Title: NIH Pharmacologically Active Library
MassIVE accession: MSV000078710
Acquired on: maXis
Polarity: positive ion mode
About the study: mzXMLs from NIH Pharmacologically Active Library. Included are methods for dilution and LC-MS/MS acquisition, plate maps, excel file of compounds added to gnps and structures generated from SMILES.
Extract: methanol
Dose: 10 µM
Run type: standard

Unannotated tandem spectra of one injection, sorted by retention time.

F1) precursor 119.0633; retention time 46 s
s [over 30%]: [119.061]
m [10 to 30%]: [66.605	92.049	100.708]
w [up to 10%]: [46.501	64.105	92.234	92.414	94.668]

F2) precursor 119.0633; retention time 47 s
s [over 30%]: [92.051	119.060]
m [10 to 30%]: [50.002]

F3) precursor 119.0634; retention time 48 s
s [over 30%]: [92.051	93.094	119.062]

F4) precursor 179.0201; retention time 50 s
s [over 30%]: [98.960	101.003	107.088	121.106]
m [10 to 30%]: [126.973	176.975]

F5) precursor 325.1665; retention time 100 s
s [over 30%]: [135.033	152.057]
m [10 to 30%]: [100.080	110.034	117.092	147.120	153.040	156.099	160.140	162.946	164.060	201.914	238.948]
w [up to 10%]: [151.843]

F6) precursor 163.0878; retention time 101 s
s [over 30%]: [135.030	152.058]
m [10 to 30%]: [101.928	108.995	109.052	110.037	122.041	123.076	142.945	146.995	153.040	154.044]
w [up to 10%]: [135.117]

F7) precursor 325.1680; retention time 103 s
s [over 30%]: [135.030	152.057]
m [10 to 30%]: [105.036	110.038	125.054	136.037	137.035	153.049	154.047	158.929	159.077	172.858	183.066	258.868]

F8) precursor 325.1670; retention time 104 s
s [over 30%]: [152.056	153.041]
m [10 to 30%]: [53.925	67.949	110.032	135.033	164.058	174.900]
w [up to 10%]: [87.864	109.101	146.129	149.133	211.201	233.102]

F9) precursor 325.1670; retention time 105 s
s [over 30%]: [135.030	152.057]
m [10 to 30%]: [71.904	101.986	102.031	110.034	127.898	136.035	146.116	153.040	153.061	191.063	234.953	271.884]

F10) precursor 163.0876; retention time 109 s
s [over 30%]: [110.035	135.030	152.056]
m [10 to 30%]: [71.095	107.040	108.844	109.024	109.051	122.032	123.039	134.987	136.031	153.041]
w [up to 10%]: [50.074]

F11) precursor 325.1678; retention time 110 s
s [over 30%]: [135.031	152.057]
m [10 to 30%]: [110.035	136.031	152.101	153.043	164.058]
w [up to 10%]: [81.018	97.963	109.105	122.028	134.997	151.944	178.070]

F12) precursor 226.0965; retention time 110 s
s [over 30%]: [50.894	114.957	126.960	128.047	134.941	135.032	136.028	138.959	152.057	153.040	156.979	166.954	174.900]

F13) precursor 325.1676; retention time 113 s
s [over 30%]: [135.030	152.057]
m [10 to 30%]: [122.034	134.043	136.032	153.041	164.054]
w [up to 10%]: [55.966	62.025	98.101	108.056	154.047	156.105	226.085]

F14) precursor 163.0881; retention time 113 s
s [over 30%]: [135.030	152.057]
m [10 to 30%]: [110.034	136.033]
w [up to 10%]: [107.996	127.074	134.043	153.038]

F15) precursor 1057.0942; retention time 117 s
s [over 30%]: [943.981]
m [10 to 30%]: [135.008	136.075	137.081	156.101	158.024	746.587	863.705	869.506	878.744	916.276	944.992	945.980	947.033]

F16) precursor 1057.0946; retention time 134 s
s [over 30%]: [943.990]
m [10 to 30%]: [132.987	522.305	647.602	727.719	796.014	838.524	882.176	921.309	922.052	945.956	948.130	953.568	1039.896]

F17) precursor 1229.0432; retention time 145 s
s [over 30%]: [576.679	626.923	628.923	643.632	724.817	740.959	742.309	795.986	838.040	872.955	943.943	984.951	987.889	1111.906]

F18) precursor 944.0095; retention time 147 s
s [over 30%]: [221.977	395.992	542.928	594.765	652.520	674.073	700.858	721.649	922.010	937.692]
m [10 to 30%]: [326.291]

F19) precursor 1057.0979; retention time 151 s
s [over 30%]: [136.081	566.747	706.190	943.992	1039.960]
m [10 to 30%]: [157.132	247.086	614.739	625.927	675.650	728.594	837.752	840.589	943.902]

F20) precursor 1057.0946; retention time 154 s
s [over 30%]: [136.076	140.045	663.747	678.130	803.985	943.931	943.996	944.998]
m [10 to 30%]: [421.238	433.930	565.677	668.648	740.570	946.036]

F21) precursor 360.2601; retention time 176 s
s [over 30%]: [342.242]
m [10 to 30%]: [91.051	132.965	136.086	144.092	148.112	166.214	173.096	177.059	192.085	280.777	324.226	343.246	344.253]

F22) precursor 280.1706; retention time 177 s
s [over 30%]: [133.077	135.056	161.033	177.066	189.066]
m [10 to 30%]: [88.110	123.032	134.052	151.050	160.065	161.070	206.101	224.107	226.111]

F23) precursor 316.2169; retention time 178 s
s [over 30%]: [93.067	102.091	123.119]
m [10 to 30%]: [45.954	124.085	126.017	142.950	145.047	153.109	169.082	193.140	202.106	260.070	303.184]

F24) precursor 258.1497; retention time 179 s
s [over 30%]: [102.093	114.027	128.046	129.050	141.079	142.064	155.051	155.088	156.077	157.086	158.091	183.084	184.078	198.127]

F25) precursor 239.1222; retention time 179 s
s [over 30%]: [141.065	152.057	168.080]
m [10 to 30%]: [115.960	140.040	154.056	171.065	175.094	181.070	185.923	209.109	211.120	219.897	231.019]

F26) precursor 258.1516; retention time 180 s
s [over 30%]: [99.057	102.091	114.033	128.018	128.045	128.079	156.077	168.059	183.088	184.075	198.123]
m [10 to 30%]: [142.061	144.992	162.834]

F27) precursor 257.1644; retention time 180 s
s [over 30%]: [102.090	118.053	123.114	128.045	142.068	152.046	156.081	184.070]
m [10 to 30%]: [128.097	153.048	154.083	163.146	170.056	202.107]

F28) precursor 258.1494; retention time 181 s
s [over 30%]: [128.045	152.045	184.073]
m [10 to 30%]: [87.907	102.091	108.091	116.110	118.059	123.114	139.081	157.080	183.818	198.140	250.225]

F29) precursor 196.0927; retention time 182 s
s [over 30%]: [115.057	117.072	125.014	128.065	129.071	130.079	131.076	132.079	167.046]
m [10 to 30%]: [103.058	127.011	127.056	144.085	160.113]

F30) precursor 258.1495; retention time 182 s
s [over 30%]: [152.047	184.071]
m [10 to 30%]: [75.927	103.020	113.036	124.090	129.030	153.050	156.075	170.053	185.076	216.097	216.923	234.977]

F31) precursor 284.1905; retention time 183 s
s [over 30%]: [102.094	143.094	145.048	202.106	245.141]
m [10 to 30%]: [95.087	121.108	128.115	144.064	170.056	185.096	216.939	223.013	227.061]

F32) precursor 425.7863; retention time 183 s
s [over 30%]: [123.118	184.133	202.111]
m [10 to 30%]: [95.094	117.118	145.055	180.051	201.801	203.103	245.141	320.884	323.249	367.248	384.714]

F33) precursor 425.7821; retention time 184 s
s [over 30%]: [124.114	145.045	146.060	180.990	184.130	197.968	202.110	228.109	229.129	280.117	285.193	285.273	367.265	384.737]

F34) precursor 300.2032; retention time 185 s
s [over 30%]: [99.041	102.086	123.119	138.045	145.048	202.107]
m [10 to 30%]: [145.078	146.060	149.012	189.057	199.037	216.129	266.945	282.996]

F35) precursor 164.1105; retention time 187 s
s [over 30%]: [66.950	74.054	101.038	103.051	117.058	118.076	130.064	131.042	145.053	146.061	157.078	159.072	160.074	161.076]

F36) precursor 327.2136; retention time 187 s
s [over 30%]: [109.045	116.107	123.111	138.127	154.825	160.072	174.085	208.101	227.121	228.921	230.010	249.114	299.226	309.194]

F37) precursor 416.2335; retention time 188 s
s [over 30%]: [115.040	159.066	216.123]
m [10 to 30%]: [55.908	102.098	145.050	146.052	159.024	171.915	176.091	217.122	241.994	242.136	347.869]

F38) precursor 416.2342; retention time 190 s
s [over 30%]: [115.040	145.050	202.108	216.117]
m [10 to 30%]: [52.922	86.023	99.044	102.089	105.069	116.046	139.069	159.066	184.166	360.378]

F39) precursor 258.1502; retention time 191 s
s [over 30%]: [152.045	184.072]
m [10 to 30%]: [118.050	124.051	128.047	129.029	156.076	194.093]
w [up to 10%]: [153.048	156.042	170.053	185.075	226.114]

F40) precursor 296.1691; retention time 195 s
s [over 30%]: [103.111	119.048	120.057	132.048	137.060	160.109	161.066	162.055	163.066	166.073	167.090	181.110	254.114]
m [10 to 30%]: [126.095]

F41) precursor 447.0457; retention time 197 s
s [over 30%]: [116.101	153.977	164.065	202.109	203.033	235.014	342.212	357.230	393.911]
m [10 to 30%]: [257.001	284.192	303.285	329.960	341.226]

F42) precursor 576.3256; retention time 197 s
s [over 30%]: [208.073	209.134	223.126]
m [10 to 30%]: [92.957	125.065	168.079	178.062	206.093	209.075	291.158	305.140	306.130	349.913	390.238]

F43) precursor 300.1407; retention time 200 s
s [over 30%]: [100.992	120.058	129.021	131.032	136.070	137.933	156.982	162.014	172.939	199.036	202.115	217.055	241.081	243.076]

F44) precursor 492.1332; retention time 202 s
s [over 30%]: [228.087]
m [10 to 30%]: [97.031	98.032	124.918	136.062	140.925	216.983	217.950	229.085	254.058	287.034	302.765	406.918	492.133]

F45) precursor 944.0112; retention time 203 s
s [over 30%]: [206.102	265.050]
m [10 to 30%]: [97.033	107.971	124.938	136.063	196.794	207.100	232.282	312.005	652.061	668.086	669.456	874.890]

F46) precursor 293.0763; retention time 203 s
s [over 30%]: [115.964	130.031	136.060	136.931	145.053	146.081	160.039	161.048	194.092	196.077	252.089	253.096	277.099	289.955]

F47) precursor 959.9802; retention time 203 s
s [over 30%]: [228.084	492.121	493.125]
m [10 to 30%]: [207.103	216.983	287.029	313.078	383.201	449.751	588.785	599.093	698.099	757.465	817.597]

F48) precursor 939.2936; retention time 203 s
s [over 30%]: [206.104	265.046]
m [10 to 30%]: [97.025	136.058	195.004	250.061	266.053]
w [up to 10%]: [176.993	199.144	340.124	473.530	525.038	599.068	759.033]

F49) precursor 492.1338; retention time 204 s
s [over 30%]: [120.967	228.085]
m [10 to 30%]: [89.864	90.047	119.009	176.996	195.119	199.976	202.118	203.075	216.993	229.090	287.018	288.030]

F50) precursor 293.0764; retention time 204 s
s [over 30%]: [136.063	136.933	160.041	202.105	237.078	253.093	271.980	290.003]
m [10 to 30%]: [92.947	153.869	159.064	235.955	236.126	243.008]

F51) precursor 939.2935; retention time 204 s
s [over 30%]: [206.104	207.105	265.044]
m [10 to 30%]: [115.840	136.065	139.079	176.998	205.942	205.984	265.103	266.050	514.110	560.044	755.632]

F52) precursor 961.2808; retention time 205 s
s [over 30%]: [228.086	492.123	493.130]
m [10 to 30%]: [67.895	136.064	206.098	216.990	229.088	265.051	287.028	408.023	514.105	778.630]
w [up to 10%]: [208.118]

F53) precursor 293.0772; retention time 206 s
s [over 30%]: [118.921	119.032	136.061	232.955]
m [10 to 30%]: [136.933	137.063	154.940	160.943	165.023	170.094	245.880	250.963	253.981	289.996]

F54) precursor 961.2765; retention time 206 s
s [over 30%]: [228.086	492.123]
m [10 to 30%]: [120.969	195.003	206.105	216.990	251.079	265.047	287.023	309.011	493.128	494.112]
w [up to 10%]: [229.085	514.094]

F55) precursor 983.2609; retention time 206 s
s [over 30%]: [250.066	309.010	514.108]
m [10 to 30%]: [97.030	108.008	136.063	206.105	215.168	228.085	229.090	310.011	354.032	515.112	885.076]

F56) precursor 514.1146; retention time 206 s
s [over 30%]: [136.064	250.068	276.935	309.014]
m [10 to 30%]: [133.055	137.044	137.072	183.060	190.953	201.036	216.906	228.085	228.112	511.257]

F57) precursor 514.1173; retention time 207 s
s [over 30%]: [136.063	137.068	150.925	180.014	206.100	214.028	216.995	238.954	250.070	251.069	263.050	309.011	320.140	373.423]

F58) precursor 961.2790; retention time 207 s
s [over 30%]: [228.084	492.124	492.129	493.127]
m [10 to 30%]: [140.134	217.980	250.080	265.043	309.360	537.105	600.082	681.067	692.908	853.372]

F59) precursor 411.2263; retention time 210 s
s [over 30%]: [191.119	192.119]
m [10 to 30%]: [59.925	90.055	106.052	108.079	110.059	122.067	136.979]
w [up to 10%]: [126.827	163.080	191.974	281.070	294.060]

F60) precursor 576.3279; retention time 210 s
s [over 30%]: [180.079	208.078	223.121	268.143	291.156	305.131	320.172]
m [10 to 30%]: [182.141	192.077	224.130	234.142	248.088	277.130	355.862]
